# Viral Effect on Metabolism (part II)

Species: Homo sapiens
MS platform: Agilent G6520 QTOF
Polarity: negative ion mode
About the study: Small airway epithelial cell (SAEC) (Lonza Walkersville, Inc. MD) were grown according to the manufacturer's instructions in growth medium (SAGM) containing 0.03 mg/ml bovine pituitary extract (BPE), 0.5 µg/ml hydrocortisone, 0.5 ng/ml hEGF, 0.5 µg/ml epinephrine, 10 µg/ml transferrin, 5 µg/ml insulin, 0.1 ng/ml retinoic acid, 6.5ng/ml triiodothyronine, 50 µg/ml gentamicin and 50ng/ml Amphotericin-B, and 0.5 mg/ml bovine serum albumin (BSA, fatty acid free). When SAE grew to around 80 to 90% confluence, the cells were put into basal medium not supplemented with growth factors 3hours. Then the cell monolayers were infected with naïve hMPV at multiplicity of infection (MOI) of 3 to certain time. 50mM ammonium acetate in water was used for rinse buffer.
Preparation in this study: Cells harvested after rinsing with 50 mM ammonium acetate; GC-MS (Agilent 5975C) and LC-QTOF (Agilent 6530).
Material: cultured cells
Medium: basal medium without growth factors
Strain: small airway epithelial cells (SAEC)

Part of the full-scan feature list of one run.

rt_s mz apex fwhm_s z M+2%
85 430.973 1.6e3 29 - -
85 494.968 1.6e3 38 - -
85 366.053 1.3e3 24 - -
85 186.974 1.2e3 26 - -
85 156.950 1.2e3 11 - -
86 265.026 1.5e3 24 - -
86 235.047 1.2e3 12 - -
87 263.041 2.5e3 27 - -
87 232.924 2.3e3 24 - -
87 394.974 1.7e3 38 - -
87 344.993 1.2e3 13 - -
88 271.022 1.8e3 17 - -
88 276.048 1.3e3 23 - -
89 180.992 2.9e3 39 - -
89 280.985 2.6e3 36 - -
89 312.987 1.2e3 24 - -
90 274.054 3.4e3 25 - -
90 230.990 3.3e3 40 - -
90 194.986 1.2e3 35 - -
92 293.176 1.5e3 8 - -
93 234.049 1.7e3 39 - -
94 380.975 1.9e3 36 - -
94 594.963 1.8e3 27 - -
94 125.007 1.6e3 27 - -
95 530.963 1.2e3 22 - -
95 135.971 1.2e3 27 - -
96 208.935 1.4e3 24 - -
97 574.489 3.9e3 7 1 29
97 601.514 1.3e3 8 - -
97 235.041 1.1e3 7 - -
98 225.080 3.4e3 36 1 -
98 599.502 2.5e3 5 1 -
98 352.856 1.4e3 28 - -
99 596.524 2.9e3 6 - -
99 538.517 2.7e3 7 1 -
99 598.538 1.8e3 6 - -
99 242.178 1.4e3 6 - -
99 534.487 1.3e3 6 - -
99 336.327 1.1e3 9 - -
99 594.509 1.1e3 7 - -
100 165.039 3.2e3 5 - -
100 205.159 3.0e3 6 - -
100 343.171 1.5e3 6 - -
100 386.817 1.2e3 24 - -
101 239.060 3.4e3 9 1 -
101 313.078 3.3e3 7 - -
101 286.102 3.2e3 36 - -
101 223.029 2.4e3 10 - -
101 388.814 1.5e3 14 - -
102 932.595 1.5e3 6 - -
102 843.586 1.5e3 6 - -
102 830.603 1.1e3 5 - -
103 824.508 1.1e3 6 - -
104 609.361 3.6e3 5 1 -
104 781.474 3.2e3 3 - -
104 623.367 2.3e3 8 - -
104 783.448 1.8e3 8 - -
104 799.485 1.8e3 10 - -
104 428.264 1.7e3 5 - -
104 409.200 1.5e3 3 - -
104 306.151 1.2e3 13 - -
104 634.375 1.2e3 12 - -
105 502.254 3.6e3 8 - -
105 446.267 2.9e3 11 - -
105 590.352 2.7e3 6 - -
105 462.276 2.6e3 11 - -
105 625.386 2.5e3 6 - -
105 361.190 2.4e3 11 - -
105 738.496 2.3e3 8 - -
105 565.331 2.2e3 7 - -
105 583.345 2.2e3 5 - -
105 757.437 2.1e3 14 - -
105 289.073 1.9e3 14 - -
105 419.250 1.9e3 10 - -
105 775.437 1.7e3 11 1 -
105 622.350 1.6e3 9 - -
105 521.298 1.6e3 5 - -
105 667.412 1.5e3 8 - -
105 606.347 1.5e3 7 - -
105 798.496 1.5e3 11 - -
105 523.279 1.4e3 5 - -
105 588.332 1.3e3 10 - -
105 740.481 1.2e3 4 - -
105 652.381 1.1e3 10 - -
105 758.430 1.1e3 4 - -
106 220.065 3.6e3 10 - -
106 463.284 3.3e3 10 - -
106 334.145 3.2e3 9 - -
106 263.104 3.2e3 10 - -
106 474.266 3.0e3 15 - -
106 365.110 3.0e3 8 - -
106 736.524 2.9e3 25 - -
106 503.282 2.8e3 13 - -
106 404.233 2.6e3 10 - -
106 735.532 2.3e3 23 - -
106 377.190 2.2e3 8 - -
106 737.514 2.2e3 7 - -
106 647.368 2.2e3 10 - -
106 420.244 2.1e3 4 - -
106 589.359 2.0e3 6 - -
106 633.392 1.9e3 7 - -
106 383.126 1.7e3 5 - -
106 629.363 1.7e3 9 - -
106 906.584 1.6e3 12 - -
106 397.141 1.4e3 6 - -
106 639.370 1.4e3 4 - -
106 626.381 1.3e3 11 - -
106 617.462 1.3e3 12 - -
106 506.294 1.3e3 8 - -
106 711.424 1.3e3 6 - -
106 541.302 1.2e3 5 - -
106 729.432 1.2e3 18 - -
106 561.313 1.2e3 10 - -
106 559.299 1.1e3 7 - -
107 418.253 3.9e3 11 - -
107 351.095 3.8e3 8 1 -
107 275.106 3.7e3 17 - -
107 205.054 3.6e3 10 - -
107 517.285 3.3e3 9 - -
107 255.027 3.2e3 39 - -
107 318.149 2.9e3 9 - -
107 488.273 2.7e3 7 - -
107 388.136 2.7e3 8 - -
107 262.076 2.6e3 8 - -
107 661.373 2.6e3 9 1 -
107 531.289 2.2e3 6 - -
107 365.230 2.2e3 7 - -
107 457.287 2.1e3 10 - -
107 248.054 2.0e3 7 - -
107 486.254 2.0e3 9 - -
107 430.252 2.0e3 14 - -
107 490.288 2.0e3 5 - -
107 545.296 2.0e3 5 1 -
107 603.344 1.9e3 11 1 61
107 132.997 1.8e3 46 - -
107 495.279 1.8e3 14 - -
107 491.292 1.7e3 8 - -
107 563.346 1.7e3 8 - -
107 566.315 1.6e3 9 - -
107 392.243 1.5e3 20 - -
107 537.324 1.5e3 6 - -
107 575.313 1.4e3 5 - -
107 679.365 1.4e3 6 - -
107 555.314 1.3e3 8 - -
107 456.257 1.3e3 11 - -
107 337.229 1.3e3 7 - -
107 423.098 1.3e3 5 - -
107 373.229 1.3e3 6 - -
107 811.426 1.2e3 4 - -
107 651.382 1.2e3 9 - -
107 544.294 1.1e3 6 - -
107 547.304 1.1e3 8 - -
108 291.102 3.3e3 12 - -
108 274.054 3.2e3 6 - -
108 325.023 3.0e3 6 - -
108 529.291 2.9e3 9 - -
108 513.288 2.6e3 7 - -
108 192.070 2.6e3 14 - -
108 556.326 2.4e3 17 - -
108 345.088 2.4e3 8 - -
108 617.358 2.4e3 8 - -
108 339.035 2.2e3 7 - -
108 497.280 2.1e3 11 - -
108 621.353 2.0e3 17 - -
108 499.286 1.9e3 6 - -
108 574.312 1.9e3 9 - -
108 501.277 1.9e3 6 - -
108 500.262 1.8e3 6 - -
108 618.348 1.7e3 8 - -
108 689.369 1.7e3 5 - -
108 406.248 1.7e3 23 - -
108 528.278 1.6e3 8 - -
108 350.111 1.6e3 6 - -
108 557.322 1.5e3 11 - -
108 429.251 1.5e3 6 - -
108 519.286 1.4e3 8 - -
108 548.287 1.4e3 4 - -
108 540.318 1.4e3 4 - -
108 369.103 1.3e3 9 - -
108 688.388 1.3e3 4 - -
108 318.262 1.3e3 12 - -
108 627.359 1.3e3 12 - -
108 584.336 1.2e3 8 - -
109 635.361 3.6e3 17 1 69
109 174.060 3.5e3 13 - -
109 515.291 3.4e3 10 - -
109 304.170 3.4e3 11 - -
109 391.245 3.1e3 7 - -
109 472.254 3.0e3 10 - -
109 408.282 2.8e3 9 - -
109 511.308 2.2e3 8 - -
109 471.267 2.1e3 12 - -
109 664.343 2.0e3 4 - -
109 469.262 1.5e3 6 - -
109 485.282 1.4e3 11 - -
109 232.923 1.4e3 4 - -
109 317.096 1.4e3 5 - -
109 528.285 1.3e3 8 - -
109 468.260 1.3e3 12 - -
109 542.307 1.2e3 5 - -
